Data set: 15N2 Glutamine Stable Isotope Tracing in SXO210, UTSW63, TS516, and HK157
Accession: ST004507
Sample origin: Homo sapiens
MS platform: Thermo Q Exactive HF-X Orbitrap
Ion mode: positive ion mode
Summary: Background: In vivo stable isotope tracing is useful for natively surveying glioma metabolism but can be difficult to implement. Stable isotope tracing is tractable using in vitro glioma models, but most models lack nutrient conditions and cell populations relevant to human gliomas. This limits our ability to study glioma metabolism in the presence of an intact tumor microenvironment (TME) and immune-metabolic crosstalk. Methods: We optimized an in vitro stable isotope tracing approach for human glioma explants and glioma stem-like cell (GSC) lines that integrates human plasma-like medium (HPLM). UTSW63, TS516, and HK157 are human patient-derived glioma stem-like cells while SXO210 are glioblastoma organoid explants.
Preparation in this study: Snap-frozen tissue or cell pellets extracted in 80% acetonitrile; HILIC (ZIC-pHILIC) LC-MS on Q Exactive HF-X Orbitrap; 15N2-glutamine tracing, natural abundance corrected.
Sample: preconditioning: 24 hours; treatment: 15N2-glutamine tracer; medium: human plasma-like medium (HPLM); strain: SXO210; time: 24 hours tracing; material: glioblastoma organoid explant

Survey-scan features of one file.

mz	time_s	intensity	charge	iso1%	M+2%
304.898	455	1.6e5	-	-	-
210.997	455	9.8e4	-	-	-
261.108	455	6.4e4	-	-	-
125.071	456	7.4e5	-	-	-
388.225	456	2.1e5	-	-	-
136.021	456	1.5e5	-	-	-
130.086	456	1.2e5	-	-	-
129.066	456	1.1e5	-	-	-
380.867	456	9.1e4	-	-	-
354.283	456	6.7e4	-	-	-
187.126	457	2.1e5	-	-	-
134.118	457	2.1e5	-	-	-
276.143	457	1.9e5	-	-	-
157.097	458	2.2e5	-	-	-
199.180	458	2.1e5	-	-	-
225.251	460	4.5e5	-	-	-
130.316	460	3.6e5	-	-	-
87.055	460	1.4e5	-	-	-
234.076	461	5.2e5	-	-	-
262.128	461	4.2e5	-	-	-
230.139	461	4.1e5	-	-	-
130.317	461	3.9e5	-	-	-
133.872	461	3.8e5	-	-	-
154.058	461	3.2e5	-	-	-
263.145	461	2.8e5	-	-	-
300.469	461	2.2e5	-	-	-
77.813	461	1.7e5	-	-	-
343.163	461	1.5e5	-	-	-
115.050	461	1.3e5	-	-	-
125.107	461	1.2e5	-	-	-
362.083	461	1.2e5	-	-	-
280.091	462	4.4e5	-	-	-
250.050	462	4.4e5	-	-	-
210.053	462	1.9e5	-	-	-
430.088	462	1.9e5	-	-	-
77.859	462	1.2e5	-	-	-
132.477	463	3.4e5	-	-	-
131.678	463	3.4e5	-	-	-
186.123	463	3.1e5	-	-	-
262.200	463	2.6e5	-	-	-
355.069	463	2.0e5	-	-	-
213.123	463	9.0e4	-	-	-
371.100	464	5.1e5	1	29	18
129.066	464	4.6e5	-	-	-
109.076	464	1.8e5	-	-	-
130.159	464	1.7e5	-	-	-
80.331	464	9.0e4	-	-	-
132.090	465	6.0e5	-	-	-
106.106	465	5.2e5	-	-	-
313.142	465	2.3e5	-	-	-
414.320	466	1.8e5	-	-	-
279.092	466	1.2e5	-	-	-
252.143	466	1.1e5	-	-	-
370.294	466	8.9e4	-	-	-
184.063	468	5.1e5	-	-	-
469.275	468	5.0e5	-	-	-
221.083	468	3.5e5	-	-	-
131.081	468	2.7e5	-	-	-
151.115	468	2.7e5	-	-	-
126.055	468	1.2e5	-	-	-
225.249	469	4.7e5	-	-	-
209.041	469	2.1e5	-	-	-
105.799	469	2.0e5	-	-	-
136.061	469	1.7e5	-	-	-
328.160	469	1.4e5	-	-	-
100.075	469	1.2e5	-	-	-
207.123	469	9.3e4	-	-	-
172.116	469	8.6e4	-	-	-
148.003	470	3.1e5	-	-	-
98.919	470	2.9e5	-	-	-
169.985	470	2.0e5	-	-	-
185.959	470	1.8e5	-	-	-
180.086	471	3.2e5	-	-	-
235.091	471	2.3e5	-	-	-
212.152	471	1.7e5	-	-	-
156.983	471	1.6e5	-	-	-
114.073	471	1.4e5	-	-	-
195.122	471	1.1e5	-	-	-
146.081	471	9.9e4	-	-	-
166.097	472	1.9e5	-	-	-
246.205	472	1.1e5	-	-	-
709.070	473	7.5e5	-	-	-
146.092	473	4.8e5	-	-	-
198.010	473	2.5e5	-	-	-
340.046	473	2.3e5	-	-	-
128.017	473	1.5e5	-	-	-
707.073	473	1.5e5	-	-	-
177.043	473	1.0e5	-	-	-
717.059	474	6.7e5	-	-	-
719.055	474	2.6e5	-	-	-
338.049	474	1.9e5	-	-	-
106.101	474	1.2e5	-	-	-
214.090	476	6.3e5	-	-	-
106.375	476	2.0e5	-	-	-
144.065	476	1.2e5	-	-	-
167.033	477	6.1e5	-	-	-
104.818	477	3.0e5	-	-	-
317.172	477	2.8e5	-	-	-
212.100	477	2.6e5	-	-	-
306.046	477	1.7e5	-	-	-
105.786	477	1.1e5	-	-	-
171.076	478	5.5e5	-	-	-
104.817	478	4.5e5	-	-	-
107.378	478	4.2e5	-	-	-
102.055	478	4.1e5	-	-	-
89.072	478	1.7e5	-	-	-
150.093	478	1.5e5	-	-	-
128.069	478	1.5e5	-	-	-
212.102	478	1.2e5	-	-	-
214.099	478	9.9e4	-	-	-
77.802	478	9.8e4	-	-	-
96.922	479	7.2e5	-	-	-
112.895	479	6.2e5	-	-	-
101.071	479	6.0e5	-	-	-
225.248	479	5.8e5	-	-	-
82.945	479	2.5e5	-	-	-
148.073	479	2.4e5	-	-	-
114.892	479	2.3e5	-	-	-
369.120	479	2.2e5	-	-	-
502.372	479	1.5e5	-	-	-
297.081	479	1.2e5	-	-	-
124.039	479	1.1e5	-	-	-
244.190	479	1.1e5	-	-	-
546.398	479	1.1e5	-	-	-
80.948	480	7.4e5	-	-	-
147.073	480	4.8e5	-	-	-
147.109	480	3.5e5	-	-	-
325.050	480	3.5e5	-	-	-
365.103	480	3.5e5	-	-	-
147.043	480	3.2e5	-	-	-
147.082	480	2.6e5	-	-	-
185.032	480	2.1e5	-	-	-
360.149	480	1.2e5	-	-	-
100.349	480	1.1e5	-	-	-
147.068	480	1.1e5	-	-	-
147.080	481	5.0e5	-	-	-
191.040	481	4.2e5	-	-	-
295.102	481	3.1e5	-	-	-
290.122	481	2.2e5	-	-	-
97.076	481	2.1e5	-	-	-
147.065	481	1.4e5	-	-	-
162.075	481	1.3e5	-	-	-
77.871	481	8.7e4	-	-	-
80.049	482	3.2e5	-	-	-
169.058	482	2.9e5	-	-	-
207.013	482	2.5e5	-	-	-
147.071	482	2.4e5	-	-	-
225.042	482	1.5e5	-	-	-
162.112	484	2.9e5	-	-	-
109.076	484	1.9e5	-	-	-
111.091	484	1.4e5	-	-	-
311.133	485	1.3e5	-	-	-
207.123	485	8.4e4	-	-	-
86.060	486	3.2e5	-	-	-
192.998	486	1.6e5	-	-	-
347.033	486	1.3e5	-	-	-
212.088	486	1.3e5	-	-	-
111.055	486	8.1e4	-	-	-
118.110	486	6.3e4	-	-	-
210.133	487	1.5e5	-	-	-
469.275	487	5.7e4	-	-	-
82.065	487	4.7e4	-	-	-
124.087	488	6.7e5	-	-	-
87.055	488	4.1e5	-	-	-
87.044	488	1.8e5	-	-	-
116.034	488	1.6e5	-	-	-
446.185	488	1.1e5	-	-	-
139.050	488	9.5e4	-	-	-
208.990	488	6.2e4	-	-	-
164.128	488	6.0e4	-	-	-
169.133	489	8.5e4	-	-	-
118.089	489	8.4e4	-	-	-
153.065	489	4.6e4	-	-	-
155.042	490	3.6e5	-	-	-
177.024	490	2.2e5	-	-	-
164.091	490	1.5e5	-	-	-
122.107	490	1.1e5	-	-	-
262.040	490	9.6e4	-	-	-
252.143	490	6.4e4	-	-	-
121.065	490	5.4e4	-	-	-
249.122	490	3.7e4	-	-	-
203.113	492	1.6e5	-	-	-
171.016	492	1.1e5	-	-	-
117.066	492	1.0e5	-	-	-
199.038	492	9.8e4	-	-	-
81.045	493	1.6e5	-	-	-
145.985	493	8.4e4	-	-	-
452.320	493	7.4e4	-	-	-
147.983	493	5.1e4	-	-	-
526.891	493	5.1e4	-	-	-
318.299	493	3.3e4	-	-	-
156.076	494	6.7e5	-	-	-
206.991	494	8.1e4	-	-	-
416.859	494	6.8e4	-	-	-
86.071	494	6.3e4	-	-	-
76.051	494	5.6e4	-	-	-
120.003	494	5.2e4	-	-	-
400.886	495	1.0e5	-	-	-
398.849	495	9.5e4	-	-	-
92.070	496	2.3e5	-	-	-
204.994	496	1.4e5	-	-	-
138.066	496	5.9e4	-	-	-
188.128	496	5.3e4	-	-	-
122.072	496	4.8e4	-	-	-
76.027	496	4.6e4	-	-	-
86.096	497	3.4e5	-	-	-
162.112	497	1.9e5	-	-	-
216.062	497	1.8e5	-	-	-
130.159	497	9.6e4	-	-	-
258.109	497	7.9e4	-	-	-
122.073	497	6.2e4	-	-	-
141.065	497	6.2e4	-	-	-
102.034	497	5.6e4	-	-	-
212.154	497	4.2e4	-	-	-
239.138	497	4.2e4	-	-	-
122.091	497	4.1e4	-	-	-
143.081	498	7.3e4	-	-	-
89.107	498	4.4e4	-	-	-
244.932	498	4.0e4	-	-	-
138.054	498	3.8e4	-	-	-
336.191	498	3.0e4	-	-	-
304.299	500	2.6e5	-	-	-
222.054	500	1.1e5	-	-	-
232.979	500	1.0e5	-	-	-
666.128	500	5.8e4	-	-	-
188.092	500	5.1e4	-	-	-
399.005	500	4.3e4	-	-	-
209.153	500	4.1e4	-	-	-
194.102	501	5.6e5	-	-	-
176.091	501	2.2e5	-	-	-
84.064	501	1.5e5	-	-	-
184.064	501	1.5e5	-	-	-
168.068	501	1.3e5	-	-	-
370.051	501	1.0e5	-	-	-
154.004	501	8.5e4	-	-	-
252.107	501	6.8e4	-	-	-
116.107	501	5.9e4	-	-	-
266.123	501	5.2e4	-	-	-
400.243	501	3.7e4	-	-	-
163.075	501	3.3e4	-	-	-
206.055	502	2.7e5	-	-	-
212.037	502	1.0e5	-	-	-
559.156	502	9.7e4	-	-	-
222.029	502	9.4e4	-	-	-
200.059	502	8.4e4	-	-	-
313.113	502	5.5e4	-	-	-
518.899	502	5.4e4	-	-	-
205.082	502	5.0e4	-	-	-
215.102	502	4.6e4	-	-	-
389.229	502	4.6e4	-	-	-
212.000	502	4.6e4	-	-	-
388.252	502	4.1e4	-	-	-
129.102	502	4.1e4	-	-	-
241.154	502	4.0e4	-	-	-
200.164	502	3.9e4	-	-	-
76.076	502	3.7e4	-	-	-
190.107	502	3.5e4	-	-	-
262.050	503	4.6e5	-	-	-
122.079	503	2.3e5	-	-	-
212.089	503	1.5e5	-	-	-
426.046	503	1.1e5	-	-	-
239.105	503	9.9e4	-	-	-
340.027	503	8.6e4	-	-	-
82.052	503	7.3e4	-	-	-
404.175	503	6.4e4	-	-	-
388.126	503	5.9e4	-	-	-
199.001	503	5.4e4	-	-	-
347.334	503	3.5e4	-	-	-
513.943	503	3.3e4	-	-	-
179.063	504	6.9e4	-	-	-
113.071	505	2.6e5	-	-	-
198.084	505	1.2e5	-	-	-
184.078	505	1.0e5	-	-	-
382.875	505	7.2e4	-	-	-
184.119	505	6.6e4	-	-	-
214.058	505	6.5e4	-	-	-
110.060	505	5.6e4	-	-	-
139.017	505	3.7e4	-	-	-
99.055	506	2.9e5	-	-	-
262.110	506	9.8e4	-	-	-
103.956	506	8.2e4	-	-	-
159.112	506	7.4e4	-	-	-
304.898	506	6.5e4	-	-	-
374.035	506	6.2e4	-	-	-
91.088	506	5.0e4	-	-	-
121.028	506	4.5e4	-	-	-
233.058	506	3.9e4	-	-	-
212.113	506	3.9e4	-	-	-
163.071	506	3.4e4	-	-	-
330.072	508	4.2e5	-	-	-
72.081	508	1.7e5	-	-	-
365.104	508	1.7e5	-	-	-
90.075	508	1.1e5	-	-	-
368.027	508	8.6e4	-	-	-
365.206	508	7.7e4	-	-	-
148.072	508	7.2e4	-	-	-
170.096	508	7.0e4	-	-	-
390.009	508	6.5e4	-	-	-
278.902	508	6.3e4	-	-	-
178.035	508	4.8e4	-	-	-
98.984	508	4.3e4	-	-	-
547.401	508	3.3e4	-	-	-
346.046	509	1.9e5	-	-	-
155.081	509	7.7e4	-	-	-
154.016	509	7.0e4	-	-	-
179.048	509	6.7e4	-	-	-
377.227	509	6.3e4	-	-	-
106.066	509	5.2e4	-	-	-
139.987	509	5.2e4	-	-	-
337.887	509	3.6e4	-	-	-
105.066	509	3.2e4	-	-	-
229.979	510	9.8e4	-	-	-
85.028	510	9.4e4	-	-	-
380.031	510	8.4e4	-	-	-
587.246	510	7.4e4	-	-	-
149.058	510	6.4e4	-	-	-
212.106	510	5.8e4	-	-	-
299.061	510	4.9e4	-	-	-
161.091	510	4.0e4	-	-	-
192.024	511	2.5e5	-	-	-
207.997	511	1.7e5	-	-	-
171.076	511	1.6e5	-	-	-
136.021	511	1.4e5	-	-	-
214.005	511	1.0e5	-	-	-
352.054	511	9.1e4	-	-	-
245.112	512	8.2e4	-	-	-
158.081	512	7.1e4	-	-	-
145.986	512	6.9e4	-	-	-
212.104	512	6.6e4	-	-	-
252.048	512	6.6e4	-	-	-
386.152	512	6.2e4	-	-	-
518.898	512	4.7e4	-	-	-
118.065	512	4.7e4	-	-	-
200.127	512	4.1e4	-	-	-
144.065	513	8.5e5	1	5	-
122.106	513	1.5e5	-	-	-
148.050	513	8.6e4	-	-	-
100.039	513	4.6e4	-	-	-
194.081	513	4.3e4	-	-	-
249.123	513	3.4e4	-	-	-
482.404	513	3.2e4	-	-	-
98.060	514	3.5e5	-	-	-
148.056	514	1.5e5	-	-	-
204.086	514	1.2e5	-	-	-
172.133	514	9.3e4	-	-	-
194.153	514	8.3e4	-	-	-
210.184	514	3.9e4	-	-	-
137.071	514	3.7e4	-	-	-
72.081	516	7.1e5	-	-	-
140.118	516	7.1e4	-	-	-
228.089	516	6.2e4	-	-	-
126.102	517	7.3e5	-	-	-
124.087	517	7.1e5	-	-	-
116.070	517	3.9e5	-	-	-
320.872	517	7.6e4	-	-	-
239.138	517	4.9e4	-	-	-
71.060	517	4.4e4	-	-	-
170.117	517	4.0e4	-	-	-
306.073	517	3.4e4	-	-	-
134.117	518	3.0e5	-	-	-
212.037	518	1.2e5	-	-	-
127.050	518	7.5e4	-	-	-
185.091	518	5.6e4	-	-	-
88.039	519	5.3e4	-	-	-
332.330	519	3.7e4	-	-	-
230.174	519	3.4e4	-	-	-
134.044	520	3.4e5	-	-	-
140.003	520	6.2e4	-	-	-
127.086	520	5.3e4	-	-	-
388.252	520	4.5e4	-	-	-
147.983	520	3.2e4	-	-	-
165.065	520	3.2e4	-	-	-
154.044	521	7.6e4	-	-	-
160.096	521	6.1e4	-	-	-
270.147	521	4.9e4	-	-	-
105.066	521	4.0e4	-	-	-
217.081	522	6.5e5	1	10	-
255.037	522	1.4e5	-	-	-
335.036	522	5.7e4	-	-	-
98.071	522	5.7e4	-	-	-
266.122	522	5.3e4	-	-	-
215.094	522	4.6e4	-	-	-
225.059	522	3.9e4	-	-	-
372.070	524	5.4e5	-	-	-
239.063	524	1.2e5	-	-	-
497.069	524	1.2e5	-	-	-
261.045	524	5.4e4	-	-	-
101.060	524	5.0e4	-	-	-
391.282	524	4.5e4	-	-	-
356.068	524	4.5e4	-	-	-
503.375	524	4.1e4	-	-	-
189.073	524	3.2e4	-	-	-
353.025	525	6.0e5	1	8	-
368.999	525	1.9e5	-	-	-
276.118	525	1.2e5	-	-	-
122.085	525	1.2e5	-	-	-
541.033	525	9.8e4	-	-	-
189.086	525	9.3e4	-	-	-
322.076	525	9.2e4	-	-	-
390.981	525	8.7e4	-	-	-
